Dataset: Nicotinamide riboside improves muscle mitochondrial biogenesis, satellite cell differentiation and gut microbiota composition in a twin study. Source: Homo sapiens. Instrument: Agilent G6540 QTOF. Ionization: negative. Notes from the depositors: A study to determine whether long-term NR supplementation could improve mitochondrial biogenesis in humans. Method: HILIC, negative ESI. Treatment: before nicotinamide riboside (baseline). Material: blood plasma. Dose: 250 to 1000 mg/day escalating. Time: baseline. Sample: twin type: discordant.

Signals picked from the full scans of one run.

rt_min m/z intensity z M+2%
1.90 348.993 8.6e2 - -
1.90 629.004 8.4e2 - -
1.90 524.998 8.2e2 - -
1.90 578.998 7.9e2 - -
1.90 881.005 7.8e2 - -
1.90 683.004 7.7e2 - -
1.91 356.994 1.2e3 - -
1.91 460.993 1.1e3 - -
1.91 344.991 1.0e3 - -
1.91 334.994 9.9e2 - -
1.91 552.994 8.7e2 - -
1.91 580.997 8.0e2 - -
1.92 390.997 1.2e3 - -
1.92 256.987 1.0e3 - -
1.92 482.999 1.0e3 - -
1.92 274.996 8.9e2 - -
1.92 564.999 8.6e2 - -
1.92 765.005 8.0e2 - -
1.93 426.990 1.2e3 - -
1.93 538.995 1.0e3 - -
1.93 496.997 8.6e2 - -
1.93 380.996 8.2e2 - -
1.93 477.000 7.8e2 - -
1.94 630.998 1.0e3 - -
1.94 528.999 1.0e3 - -
1.94 406.999 8.6e2 - -
1.94 773.001 8.0e2 - -
1.95 505.000 1.0e3 - -
1.95 648.995 8.3e2 - -
1.95 474.988 8.1e2 - -
1.95 604.998 8.0e2 - -
1.96 366.999 1.0e3 - -
1.96 713.002 8.9e2 - -
1.96 692.999 8.8e2 - -
1.96 500.991 8.6e2 - -
1.97 488.995 1.1e3 - -
1.97 414.997 9.8e2 - -
1.97 597.003 9.8e2 - -
1.97 392.992 9.3e2 - -
1.97 698.998 8.6e2 - -
1.97 655.007 8.3e2 - -
1.97 576.998 8.1e2 - -
1.97 724.999 8.1e2 - -
1.98 452.999 1.1e3 - -
1.98 384.996 9.6e2 - -
1.98 322.994 9.1e2 - -
1.98 524.991 8.5e2 - -
1.99 618.999 1.1e3 - -
1.99 494.996 1.1e3 - -
1.99 423.002 9.2e2 - -
1.99 434.994 8.9e2 - -
1.99 362.988 8.7e2 - -
1.99 444.984 8.5e2 - -
1.99 376.995 8.4e2 - -
1.99 666.999 8.3e2 - -
1.99 652.996 8.1e2 - -
2.00 332.999 1.0e3 - -
2.00 484.992 1.0e3 - -
2.00 567.001 9.3e2 - -
2.00 436.995 8.8e2 - -
2.00 745.001 7.8e2 - -
2.01 490.996 1.1e3 - -
2.01 401.000 1.1e3 - -
2.01 452.278 9.8e2 - -
2.01 581.002 9.6e2 - -
2.01 625.004 9.5e2 - -
2.01 468.997 9.5e2 - -
2.01 430.993 9.3e2 - -
2.01 157.037 9.3e2 - -
2.01 711.008 9.0e2 - -
2.01 492.993 9.0e2 - -
2.01 733.000 8.8e2 - -
2.01 546.999 8.5e2 - -
2.01 524.998 8.5e2 - -
2.01 346.993 8.0e2 - -
2.02 418.992 1.1e3 - -
2.02 456.999 9.8e2 - -
2.02 402.995 9.1e2 - -
2.02 829.007 8.4e2 - -
2.02 506.998 7.9e2 - -
2.02 682.993 7.9e2 - -
2.03 244.986 1.1e3 - -
2.03 500.997 9.7e2 - -
2.03 520.995 9.0e2 - -
2.03 304.988 7.8e2 - -
2.04 545.002 1.0e3 - -
2.04 388.998 9.2e2 - -
2.04 552.998 8.8e2 - -
2.04 224.998 8.0e2 - -
2.05 340.999 1.0e3 - -
2.07 422.997 1.2e3 - -
2.07 450.996 9.7e2 - -
2.07 398.996 9.2e2 - -
2.07 366.994 8.8e2 - -
2.07 322.990 8.6e2 - -
2.07 352.995 8.2e2 - -
2.08 480.994 1.0e3 - -
2.08 406.991 9.6e2 - -
2.08 498.998 9.4e2 - -
2.08 673.001 8.6e2 - -
2.09 587.001 1.0e3 - -
2.09 446.994 1.0e3 - -
2.09 376.986 1.0e3 - -
2.09 598.997 8.6e2 - -
2.09 627.003 8.1e2 - -
2.09 410.989 7.9e2 - -
2.10 426.996 9.1e2 - -
2.10 320.995 9.1e2 - -
2.10 556.997 8.5e2 - -
2.10 603.002 8.4e2 - -
2.10 927.006 7.9e2 - -
2.11 318.987 1.1e3 - -
2.11 572.998 1.1e3 - -
2.11 521.000 9.8e2 - -
2.11 610.998 9.3e2 - -
2.11 473.000 9.3e2 - -
2.11 444.995 7.8e2 - -
2.12 430.994 1.1e3 - -
2.12 514.995 1.0e3 - -
2.12 602.993 9.5e2 - -
2.12 757.007 8.5e2 - -
2.13 281.003 1.1e3 - -
2.13 549.000 1.0e3 - -
2.13 727.006 9.6e2 - -
2.13 280.985 9.6e2 - -
2.13 518.998 9.5e2 - -
2.13 747.004 8.5e2 - -
2.13 717.002 7.8e2 - -
2.14 454.997 9.7e2 - -
2.14 731.006 9.4e2 - -
2.14 508.996 9.0e2 - -
2.14 226.991 8.4e2 - -
2.14 714.992 8.3e2 - -
2.14 781.008 7.9e2 - -
2.15 226.995 1.1e3 - -
2.15 274.990 9.7e2 - -
2.15 531.000 9.1e2 - -
2.15 513.001 8.9e2 - -
2.15 638.998 8.5e2 - -
2.16 721.000 9.2e2 - -
2.16 296.999 9.0e2 - -
2.16 580.997 8.8e2 - -
2.16 423.004 8.8e2 - -
2.16 633.003 8.3e2 - -
2.16 565.002 7.8e2 - -
2.17 432.994 1.0e3 - -
2.17 262.992 9.8e2 - -
2.17 479.003 8.2e2 - -
2.17 485.000 8.2e2 - -
2.17 378.997 7.8e2 - -
2.18 320.998 1.0e3 - -
2.18 368.992 9.3e2 - -
2.18 796.999 8.6e2 - -
2.19 418.996 1.2e3 - -
2.19 524.999 8.5e2 - -
2.20 186.104 1.2e3 - -
2.20 554.999 1.0e3 - -
2.20 424.991 9.5e2 - -
2.20 663.002 9.2e2 - -
2.20 825.004 8.9e2 - -
2.20 605.003 8.5e2 - -
2.20 649.006 8.2e2 - -
2.20 510.998 8.1e2 - -
2.21 474.996 9.8e2 - -
2.21 442.995 8.7e2 - -
2.21 296.995 8.6e2 - -
2.22 342.987 9.6e2 - -
2.22 354.991 9.0e2 - -
2.22 573.000 8.5e2 - -
2.22 426.987 8.3e2 - -
2.23 318.989 1.0e3 - -
2.23 373.001 8.5e2 - -
2.24 396.994 1.2e3 - -
2.24 420.996 1.0e3 - -
2.24 372.996 8.8e2 - -
2.24 622.998 8.8e2 - -
2.24 259.002 8.4e2 - -
2.25 400.993 1.1e3 - -
2.25 228.991 1.1e3 - -
2.25 665.000 1.1e3 - -
2.25 588.997 8.7e2 - -
2.25 538.994 8.7e2 - -
2.25 464.996 8.3e2 - -
2.25 402.996 7.9e2 - -
2.25 704.996 7.8e2 - -
2.25 404.998 7.8e2 - -
2.26 540.996 1.0e3 - -
2.26 344.985 9.7e2 - -
2.26 646.994 9.4e2 - -
2.26 543.000 8.5e2 - -
2.26 412.994 8.4e2 - -
2.27 370.996 1.1e3 - -
2.27 755.007 9.9e2 - -
2.27 460.993 9.0e2 - -
2.27 331.001 8.4e2 - -
2.27 322.995 8.3e2 - -
2.27 761.003 7.8e2 - -
2.28 436.993 1.0e3 - -
2.28 306.995 9.2e2 - -
2.28 292.993 8.9e2 - -
2.28 449.001 8.8e2 - -
2.28 547.002 8.6e2 - -
2.28 302.990 8.4e2 - -
2.28 751.003 8.3e2 - -
2.28 578.995 8.2e2 - -
2.28 595.008 8.0e2 - -
2.29 508.992 1.2e3 - -
2.29 394.989 9.9e2 - -
2.29 414.995 9.6e2 - -
2.29 719.005 9.3e2 - -
2.29 452.995 9.1e2 - -
2.29 558.998 8.8e2 - -
2.30 518.994 9.0e2 - -
2.31 386.994 9.8e2 - -
2.31 622.995 9.3e2 - -
2.31 610.996 8.8e2 - -
2.31 759.006 8.1e2 - -
2.31 366.990 8.0e2 - -
2.31 490.999 7.9e2 - -
2.32 388.991 1.1e3 - -
2.32 537.000 1.0e3 - -
2.32 499.000 9.7e2 - -
2.32 600.998 9.4e2 - -
2.32 416.997 9.3e2 - -
2.32 643.000 8.5e2 - -
2.32 589.002 8.0e2 - -
2.33 350.990 1.2e3 - -
2.33 356.996 1.1e3 - -
2.33 497.000 1.1e3 - -
2.33 480.995 1.1e3 - -
2.33 624.999 9.5e2 - -
2.33 562.999 8.9e2 - -
2.33 510.998 8.8e2 - -
2.33 570.994 8.0e2 - -
2.34 332.996 1.0e3 - -
2.34 478.996 1.0e3 - -
2.34 341.000 9.9e2 - -
2.34 424.990 9.4e2 - -
2.34 472.998 9.1e2 - -
2.34 500.994 8.8e2 - -
2.34 761.006 8.2e2 - -
2.35 544.998 1.2e3 - -
2.35 226.996 1.0e3 - -
2.35 492.995 9.3e2 - -
2.35 566.998 9.0e2 - -
2.35 444.994 8.6e2 - -
2.35 304.994 8.1e2 - -
2.35 250.993 8.1e2 - -
2.35 665.005 7.8e2 - -
2.36 418.994 1.0e3 - -
2.36 635.000 9.7e2 - -
2.36 448.993 9.5e2 - -
2.36 659.001 9.2e2 - -
2.36 134.865 8.6e2 - -
2.37 470.991 1.0e3 - -
2.37 621.002 9.4e2 - -
2.37 556.998 9.2e2 - -
2.37 681.001 8.9e2 - -
2.37 528.993 8.3e2 - -
2.38 386.989 1.1e3 - -
2.38 362.993 1.1e3 - -
2.38 456.994 1.0e3 - -
2.38 342.987 8.3e2 - -
2.38 531.004 8.1e2 - -
2.38 727.000 8.1e2 - -
2.38 753.004 7.9e2 - -
2.39 372.998 9.9e2 - -
2.39 640.998 9.0e2 - -
2.39 364.994 8.4e2 - -
2.40 318.990 1.2e3 - -
2.40 548.998 1.1e3 - -
2.40 338.994 1.1e3 - -
2.40 290.996 9.1e2 - -
2.40 422.994 9.0e2 - -
2.40 736.997 8.4e2 - -
2.40 769.015 7.9e2 - -
2.41 280.984 8.1e2 - -
2.41 666.991 8.0e2 - -
2.41 916.999 7.7e2 - -
2.42 434.995 1.1e3 - -
2.42 442.995 8.6e2 - -
2.42 628.997 8.1e2 - -
2.43 406.995 1.1e3 - -
2.43 550.999 1.0e3 - -
2.43 673.007 1.0e3 - -
2.43 426.991 9.8e2 - -
2.43 647.002 9.6e2 - -
2.43 378.991 8.5e2 - -
2.43 370.993 8.4e2 - -
2.43 542.993 7.8e2 - -
2.44 604.996 1.1e3 - -
2.44 314.994 9.6e2 - -
2.44 486.995 9.3e2 - -
2.44 581.003 8.1e2 - -
2.44 698.997 7.9e2 - -
2.45 384.995 8.9e2 - -
2.45 468.992 8.9e2 - -
2.45 180.989 8.6e2 - -
2.45 420.993 8.2e2 - -
2.46 454.998 9.6e2 - -
2.46 473.004 9.5e2 - -
2.46 180.973 8.3e2 - -
2.46 598.997 8.2e2 - -
2.47 291.007 9.5e2 - -
2.47 710.999 9.2e2 - -
2.47 632.993 8.9e2 - -
2.47 576.998 8.5e2 - -
2.47 544.997 8.3e2 - -
2.47 494.996 8.2e2 - -
2.47 528.999 7.9e2 - -
2.48 338.988 1.1e3 - -
2.48 588.993 1.1e3 - -
2.48 356.993 9.5e2 - -
2.48 222.982 9.5e2 - -
2.48 795.002 8.1e2 - -
2.48 695.003 8.0e2 - -
2.48 855.003 7.9e2 - -
2.49 416.999 1.1e3 - -
2.49 340.997 1.0e3 - -
2.49 410.992 9.6e2 - -
2.49 506.995 9.3e2 - -
2.49 538.997 9.2e2 - -
2.49 402.994 9.0e2 - -
2.49 781.002 8.7e2 - -
2.49 286.992 8.6e2 - -
2.49 446.999 8.2e2 - -
2.49 633.001 8.1e2 - -
2.49 843.000 7.9e2 - -
2.50 476.995 1.1e3 - -
2.50 470.999 9.8e2 - -
2.50 560.996 9.8e2 - -
2.50 532.998 9.8e2 - -
2.50 334.990 9.4e2 - -
2.50 630.997 8.8e2 - -
2.50 636.999 8.8e2 - -
2.50 398.997 8.4e2 - -
2.50 687.004 8.0e2 - -
2.50 657.002 7.9e2 - -
2.51 500.998 1.1e3 - -
2.51 400.995 1.1e3 - -
2.51 244.987 1.1e3 - -
2.51 611.001 1.1e3 - -
2.51 572.996 1.1e3 - -
2.51 540.996 9.9e2 - -
2.51 608.999 9.2e2 - -
2.51 556.997 8.8e2 - -
2.51 462.998 8.7e2 - -
2.51 619.006 8.5e2 - -
2.51 388.994 8.4e2 - -
2.51 684.997 8.3e2 - -
2.51 268.989 8.2e2 - -
2.51 705.002 8.0e2 - -
2.52 452.994 1.1e3 - -
2.52 582.994 1.0e3 - -
2.52 516.997 9.6e2 - -
2.52 652.996 9.4e2 - -
2.52 404.995 9.4e2 - -
2.52 348.994 9.3e2 - -
2.52 386.994 9.1e2 - -
2.52 298.997 8.6e2 - -
2.52 476.989 8.4e2 - -
2.52 306.994 8.3e2 - -
2.52 242.989 8.3e2 - -
2.52 662.996 7.7e2 - -
2.53 584.996 1.1e3 - -
2.53 342.989 1.1e3 - -
2.53 439.000 1.1e3 - -
2.53 480.999 1.0e3 - -
2.53 587.006 9.9e2 - -
2.53 490.995 9.9e2 - -
2.53 428.995 9.9e2 - -
2.53 312.991 9.8e2 - -
2.53 396.996 9.7e2 - -
2.53 605.001 9.2e2 - -
2.53 594.999 9.2e2 - -
2.53 565.003 9.0e2 - -
2.53 745.000 9.0e2 - -
2.53 667.001 8.3e2 - -
2.53 1033.993 8.2e2 - -
2.53 749.001 7.7e2 - -
2.54 496.996 1.1e3 - -
2.54 466.996 1.0e3 - -
2.54 771.009 9.6e2 - -
2.54 655.000 8.8e2 - -
2.54 645.001 8.3e2 - -
2.54 412.999 8.2e2 - -
2.55 354.989 1.0e3 - -
2.55 226.994 9.9e2 - -
2.55 382.997 9.0e2 - -
2.55 827.005 8.7e2 - -
2.55 474.997 7.8e2 - -
2.56 344.984 1.2e3 - -
2.56 699.009 1.1e3 - -
2.56 677.005 9.7e2 - -
2.56 336.992 9.6e2 - -
2.56 368.989 9.4e2 - -
2.56 482.989 8.2e2 - -
2.56 688.994 8.0e2 - -
2.56 785.003 7.9e2 - -
2.57 520.997 1.0e3 - -
